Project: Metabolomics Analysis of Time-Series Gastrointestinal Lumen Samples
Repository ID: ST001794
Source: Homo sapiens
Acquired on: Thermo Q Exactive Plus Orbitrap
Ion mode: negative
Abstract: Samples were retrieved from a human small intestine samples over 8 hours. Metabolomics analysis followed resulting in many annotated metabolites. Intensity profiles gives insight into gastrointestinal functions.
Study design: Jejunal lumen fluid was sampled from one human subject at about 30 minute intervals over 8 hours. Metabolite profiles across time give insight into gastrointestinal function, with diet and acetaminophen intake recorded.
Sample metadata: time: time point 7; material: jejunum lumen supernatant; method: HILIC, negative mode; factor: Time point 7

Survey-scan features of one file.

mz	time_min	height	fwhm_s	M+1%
96.968	11.79	1.1e5	3	-
89.023	11.79	2.6e5	1	-
89.023	11.80	2.8e5	3	-
136.908	11.80	9.6e4	6	-
132.866	11.81	4.4e5	3	-
87.007	11.81	8.6e4	4	-
154.973	11.82	3.8e5	4	-
204.955	11.82	2.2e5	45	-
136.908	11.83	8.5e4	1	-
89.023	11.84	2.8e5	2	-
178.956	11.84	1.1e5	52	-
132.866	11.85	4.8e5	8	-
126.879	11.85	1.9e5	10	-
96.968	11.85	1.1e5	4	-
128.973	11.86	1.0e5	5	-
112.984	11.86	4.4e5	3	-
102.947	11.86	2.5e5	3	-
152.977	11.86	2.3e5	3	-
136.908	11.87	9.7e4	2	-
154.973	11.88	3.0e5	6	-
112.984	11.90	4.8e5	2	-
89.023	11.90	3.2e5	3	-
102.947	11.91	2.5e5	4	-
133.013	11.91	1.6e5	11	7
152.977	11.93	1.8e5	8	4
75.007	11.93	9.8e4	8	-
89.023	11.94	2.7e5	6	-
128.973	11.94	9.1e4	5	-
126.879	11.94	1.9e5	7	-
136.909	11.94	8.3e4	2	-
102.947	11.96	2.3e5	2	-
96.968	11.97	1.1e5	2	-
96.968	11.99	1.1e5	2	-
132.866	12.02	5.2e5	5	-
112.984	12.02	5.1e5	6	-
134.864	12.03	4.3e5	123	-
170.869	12.03	2.6e5	164	-
102.947	12.03	2.3e5	4	-
126.879	12.03	2.1e5	3	-
136.862	12.03	1.6e5	131	-
96.968	12.03	1.1e5	3	-
102.955	12.03	8.1e4	3	-
87.007	12.05	8.0e4	5	-
96.968	12.06	1.1e5	1	-
102.947	12.06	2.2e5	1	-
152.977	12.06	1.1e5	4	-
112.984	12.09	5.3e5	2	-
89.023	12.09	3.1e5	6	-
96.968	12.10	1.0e5	2	-
112.984	12.11	5.4e5	1	-
102.947	12.12	2.2e5	5	-
133.013	12.12	1.5e5	2	-
96.968	12.12	1.1e5	3	-
132.866	12.12	4.9e5	4	-
172.867	12.13	1.6e5	164	-
75.007	12.13	9.9e4	8	-
89.023	12.16	2.7e5	2	-
136.908	12.16	1.0e5	8	-
87.007	12.16	8.3e4	5	-
96.968	12.17	1.0e5	1	-
112.984	12.19	5.7e5	2	-
87.007	12.19	7.9e4	2	-
75.007	12.20	9.5e4	4	-
112.984	12.21	5.8e5	2	-
102.947	12.22	1.9e5	1	-
96.968	12.22	1.0e5	3	-
87.007	12.22	8.0e4	2	-
180.898	12.22	1.9e5	172	-
126.879	12.23	1.9e5	3	-
96.968	12.23	1.1e5	1	-
89.023	12.24	2.8e5	4	-
102.947	12.24	1.9e5	2	-
75.007	12.24	9.7e4	1	-
112.984	12.24	6.1e5	2	-
128.877	12.24	1.2e5	4	-
87.007	12.25	8.0e4	1	-
102.947	12.25	1.9e5	2	-
112.984	12.26	6.2e5	1	-
89.023	12.26	2.7e5	1	-
75.007	12.26	8.4e4	2	-
126.879	12.27	1.9e5	2	-
96.968	12.27	1.1e5	4	-
89.023	12.28	2.8e5	1	-
126.879	12.29	1.8e5	3	-
132.866	12.30	4.6e5	2	-
102.947	12.30	1.9e5	3	-
112.984	12.31	6.3e5	2	-
146.937	12.31	5.1e5	4	-
89.023	12.31	2.4e5	1	-
128.877	12.31	1.1e5	6	-
96.968	12.31	1.1e5	2	-
87.007	12.32	8.8e4	3	-
132.866	12.32	4.4e5	1	-
112.984	12.32	6.4e5	1	-
75.007	12.32	8.9e4	2	-
89.023	12.34	2.8e5	2	-
96.968	12.34	1.1e5	1	-
75.007	12.34	9.3e4	1	-
61.987	12.34	8.8e4	4	-
102.947	12.34	1.8e5	1	2
112.984	12.36	6.6e5	2	-
102.947	12.36	1.8e5	1	-
132.866	12.37	4.2e5	3	-
75.007	12.37	8.9e4	1	-
96.968	12.38	1.1e5	2	-
146.937	12.38	4.6e5	4	-
61.987	12.39	8.6e4	4	-
102.947	12.39	1.8e5	1	-
96.968	12.39	1.1e5	2	-
89.023	12.40	3.0e5	4	-
102.955	12.41	1.6e5	3	-
132.866	12.42	4.2e5	3	-
96.968	12.42	1.1e5	1	-
75.007	12.43	9.3e4	6	-
136.908	12.44	9.6e4	6	-
87.007	12.44	8.5e4	3	-
146.937	12.44	4.7e5	3	-
102.955	12.45	1.6e5	1	-
87.007	12.45	8.0e4	2	-
132.866	12.45	4.2e5	3	-
96.968	12.45	1.1e5	4	-
258.915	12.45	9.4e4	85	-
61.987	12.45	8.9e4	3	-
102.955	12.47	1.8e5	2	-
102.947	12.48	1.6e5	18	-
61.987	12.49	9.5e4	3	-
132.866	12.49	4.2e5	4	-
75.007	12.49	1.0e5	3	-
146.937	12.50	4.3e5	4	-
128.877	12.52	9.8e4	4	-
126.879	12.52	1.6e5	9	-
96.968	12.52	1.1e5	2	-
87.007	12.53	8.0e4	3	-
96.968	12.54	1.1e5	4	-
102.955	12.55	2.1e5	5	-
146.937	12.55	4.1e5	4	-
61.987	12.55	1.0e5	2	-
61.987	12.57	1.0e5	1	-
89.023	12.57	2.9e5	9	-
75.007	12.57	9.2e4	3	-
87.007	12.57	8.2e4	3	-
132.866	12.58	3.9e5	4	-
128.877	12.58	1.0e5	4	-
92.926	12.58	1.2e5	17	-
136.908	12.58	9.5e4	3	-
96.968	12.61	1.1e5	2	-
61.987	12.62	1.1e5	1	-
75.007	12.62	9.2e4	2	-
102.955	12.62	2.1e5	4	-
92.926	12.62	1.2e5	2	-
220.852	12.62	1.1e5	69	-
89.023	12.62	2.7e5	1	-
146.937	12.63	4.0e5	1	-
94.924	12.63	8.6e4	2	-
87.007	12.63	8.1e4	2	-
75.007	12.64	9.4e4	2	-
96.968	12.65	1.1e5	2	-
102.955	12.65	2.2e5	2	-
92.926	12.65	1.3e5	2	-
61.987	12.65	1.1e5	2	-
136.908	12.65	9.7e4	5	-
164.926	12.66	8.9e4	83	-
102.955	12.67	2.3e5	2	-
96.968	12.68	1.1e5	2	-
94.924	12.68	8.5e4	1	-
89.023	12.69	3.1e5	7	-
158.845	12.70	1.0e5	98	-
92.926	12.71	1.4e5	4	-
136.908	12.71	8.7e4	2	-
102.955	12.71	2.3e5	2	-
96.968	12.71	1.1e5	2	-
132.866	12.73	3.7e5	3	-
102.955	12.73	2.5e5	1	-
94.924	12.74	9.6e4	2	-
136.908	12.74	8.9e4	2	-
96.968	12.75	1.0e5	2	-
89.023	12.75	2.9e5	2	-
102.955	12.75	2.4e5	1	-
61.987	12.75	1.1e5	7	-
136.908	12.76	8.0e4	3	-
146.937	12.76	3.4e5	1	-
132.866	12.77	3.8e5	2	-
94.924	12.77	1.1e5	2	-
96.968	12.77	1.1e5	3	-
87.007	12.77	8.7e4	4	-
146.937	12.78	3.3e5	2	-
133.013	12.78	1.4e5	8	-
104.952	12.78	8.6e4	6	-
92.926	12.78	1.5e5	4	-
104.952	12.79	8.8e4	1	-
65.013	12.79	8.4e4	13	-
75.007	12.79	9.8e4	14	-
87.007	12.80	8.5e4	2	-
116.927	12.80	1.1e5	19	-
102.947	12.80	1.2e5	2	-
94.924	12.81	1.1e5	3	-
132.866	12.81	3.6e5	2	-
102.955	12.81	2.6e5	3	-
61.987	12.81	1.2e5	1	-
89.023	12.81	3.1e5	3	-
240.910	12.81	1.0e5	93	-
126.880	12.82	1.0e5	2	-
92.926	12.82	1.6e5	1	-
96.968	12.83	1.1e5	1	-
146.937	12.83	3.2e5	4	-
102.955	12.83	2.7e5	1	-
116.927	12.83	1.2e5	1	-
94.924	12.83	1.2e5	1	-
102.955	12.84	2.7e5	2	-
92.926	12.84	1.6e5	1	-
61.987	12.85	1.3e5	2	-
104.952	12.85	9.2e4	3	-
102.947	12.85	1.2e5	5	-
61.987	12.86	1.2e5	1	-
92.926	12.86	1.8e5	2	-
116.927	12.88	1.3e5	4	-
94.924	12.88	1.2e5	3	-
102.955	12.89	2.8e5	2	-
89.023	12.90	3.0e5	3	5
61.987	12.90	1.3e5	2	-
92.926	12.90	1.8e5	2	-
96.968	12.91	1.1e5	2	-
96.968	12.92	1.1e5	1	-
92.926	12.92	1.9e5	1	-
102.947	12.92	1.0e5	3	-
94.924	12.93	1.3e5	2	-
104.952	12.93	1.0e5	6	-
116.927	12.93	1.6e5	3	-
132.866	12.94	3.5e5	8	-
102.955	12.94	2.8e5	1	-
92.926	12.94	1.9e5	1	-
146.937	12.94	2.8e5	1	-
89.023	12.94	2.8e5	1	-
89.023	12.95	2.6e5	1	-
94.924	12.95	1.4e5	1	-
102.947	12.95	9.8e4	1	-
87.007	12.95	8.1e4	4	-
132.866	12.96	3.6e5	4	-
102.955	12.96	3.0e5	3	-
92.926	12.96	2.1e5	4	-
61.987	12.96	1.4e5	3	-
104.952	12.96	9.9e4	4	-
89.023	12.96	2.8e5	2	-
146.937	12.96	2.7e5	1	-
94.924	12.96	1.4e5	2	-
126.879	12.98	1.2e5	2	-
146.937	12.98	3.8e5	3	-
102.947	12.98	1.2e5	2	-
136.908	12.98	9.0e4	5	-
65.013	12.99	9.4e4	2	-
102.955	12.99	2.9e5	1	-
61.987	12.99	1.3e5	2	-
126.880	12.99	9.3e4	1	-
116.927	13.00	1.6e5	1	-
89.023	13.00	2.6e5	1	-
61.987	13.00	1.4e5	1	-
96.968	13.00	9.9e4	2	-
61.987	13.01	1.4e5	2	-
75.007	13.02	9.7e4	4	-
87.007	13.02	8.0e4	10	-
89.023	13.03	2.8e5	5	-
96.968	13.03	9.4e4	1	-
102.955	13.04	2.9e5	2	-
65.013	13.04	9.1e4	2	-
116.927	13.04	1.7e5	1	-
164.835	13.04	4.8e5	93	-
126.879	13.06	1.0e5	6	-
94.924	13.06	1.5e5	3	-
92.926	13.07	2.4e5	3	-
104.952	13.07	1.0e5	2	-
75.007	13.07	9.0e4	4	-
116.927	13.09	2.0e5	2	-
104.952	13.09	1.0e5	1	-
61.987	13.09	1.4e5	3	-
102.947	13.10	8.5e4	1	-
65.013	13.10	1.1e5	3	-
132.866	13.10	3.6e5	1	-
102.955	13.10	3.2e5	3	-
96.968	13.10	9.8e4	4	-
89.023	13.11	2.9e5	1	-
92.926	13.11	2.5e5	1	-
94.924	13.11	1.7e5	2	-
75.007	13.11	9.1e4	1	-
65.013	13.12	1.1e5	1	-
102.955	13.13	3.2e5	2	-
94.924	13.13	1.8e5	1	-
92.926	13.14	2.6e5	2	-
132.866	13.14	3.4e5	4	-
75.007	13.15	9.3e4	2	-
92.926	13.15	2.6e5	1	-
96.968	13.16	9.1e4	1	-
102.955	13.16	3.1e5	1	-
75.007	13.16	9.4e4	4	-
61.987	13.17	1.5e5	6	-
102.955	13.17	3.1e5	1	-
92.926	13.18	2.6e5	1	-
96.968	13.18	9.0e4	2	-
94.924	13.19	1.6e5	1	-
104.952	13.19	1.1e5	2	-
102.955	13.20	3.2e5	2	-
65.013	13.20	1.2e5	6	-
89.023	13.21	3.1e5	6	-
116.927	13.21	2.6e5	2	-
102.955	13.23	3.3e5	2	-
89.023	13.23	2.9e5	2	-
146.937	13.23	1.9e5	4	-
104.952	13.23	1.1e5	2	-
133.013	13.24	1.4e5	35	-
92.926	13.24	2.9e5	4	-
75.007	13.24	9.0e4	7	-
102.955	13.25	3.2e5	1	2
65.013	13.25	1.1e5	4	-
92.926	13.26	3.0e5	2	-
102.955	13.27	3.2e5	1	-
132.866	13.27	3.1e5	2	-
116.927	13.27	3.0e5	3	-
248.960	13.28	8.2e4	78	-
132.866	13.28	2.9e5	2	-
104.952	13.28	1.1e5	1	-
102.955	13.29	3.4e5	2	-
96.968	13.29	9.2e4	2	-
146.937	13.29	1.8e5	1	-
87.007	13.29	8.3e4	3	-
116.927	13.30	3.1e5	2	-
104.952	13.30	1.2e5	1	-
89.023	13.31	2.9e5	1	-
146.937	13.31	1.8e5	1	2
65.013	13.31	1.2e5	2	-
104.952	13.33	1.1e5	3	-
132.866	13.33	3.0e5	4	-
92.926	13.33	3.3e5	2	-
65.013	13.33	1.2e5	2	-
116.927	13.34	3.6e5	4	-
92.926	13.34	3.2e5	1	-
75.007	13.34	9.5e4	4	-
102.955	13.36	3.2e5	1	-
65.013	13.36	1.1e5	1	-
96.968	13.36	8.6e4	4	-
92.926	13.36	3.3e5	1	-
104.952	13.36	1.3e5	1	-
104.952	13.38	1.1e5	2	-
102.955	13.38	3.5e5	3	-
96.968	13.39	8.3e4	2	-
146.937	13.39	1.4e5	6	-
100.932	13.40	9.7e4	8	-
92.926	13.41	3.3e5	3	-
75.007	13.41	8.9e4	2	-
133.013	13.41	1.4e5	3	-
104.952	13.41	1.1e5	1	-
65.013	13.41	1.1e5	4	-
89.023	13.43	2.9e5	4	-
116.927	13.44	4.0e5	4	-
102.955	13.45	3.3e5	1	-
116.927	13.45	4.3e5	1	-
65.013	13.46	1.4e5	2	-
96.968	13.46	8.3e4	29	-
132.866	13.46	2.6e5	5	-
89.023	13.46	3.3e5	5	-
104.952	13.46	1.2e5	3	-
92.926	13.47	3.6e5	1	-
104.952	13.47	1.1e5	3	-
102.955	13.49	3.4e5	3	-
146.937	13.49	1.3e5	5	-
92.926	13.51	3.7e5	2	-
116.927	13.52	4.7e5	4	-
92.926	13.52	3.9e5	1	-
132.866	13.54	2.3e5	4	-
75.007	13.54	9.0e4	3	-
133.013	13.56	1.4e5	3	-
102.955	13.56	3.3e5	4	-
104.952	13.57	1.1e5	1	-
116.927	13.57	5.2e5	4	-
146.937	13.57	1.1e5	15	-
92.926	13.58	3.9e5	3	-
92.926	13.59	4.0e5	1	-
132.866	13.59	2.2e5	1	-
162.838	13.60	6.2e5	1	-
116.927	13.60	5.3e5	1	-
102.955	13.60	3.2e5	1	-
92.926	13.61	3.9e5	1	-
65.013	13.62	1.4e5	11	-
75.007	13.62	8.3e4	1	-
92.926	13.62	3.9e5	1	-
102.955	13.62	3.2e5	1	-
133.013	13.62	1.4e5	6	-
132.866	13.62	2.3e5	2	-
104.952	13.63	1.1e5	2	-
119.945	13.63	1.0e5	31	-
92.926	13.64	3.9e5	1	-
116.927	13.65	6.0e5	3	-
102.955	13.65	3.4e5	2	-
132.866	13.65	2.1e5	2	-
100.932	13.65	2.0e5	5	-
133.013	13.67	1.4e5	1	-
92.926	13.67	4.0e5	2	-
100.932	13.67	2.2e5	2	-
104.952	13.68	1.1e5	6	-
102.955	13.68	3.2e5	3	-
115.919	13.70	1.7e5	16	-
92.926	13.70	4.2e5	2	-
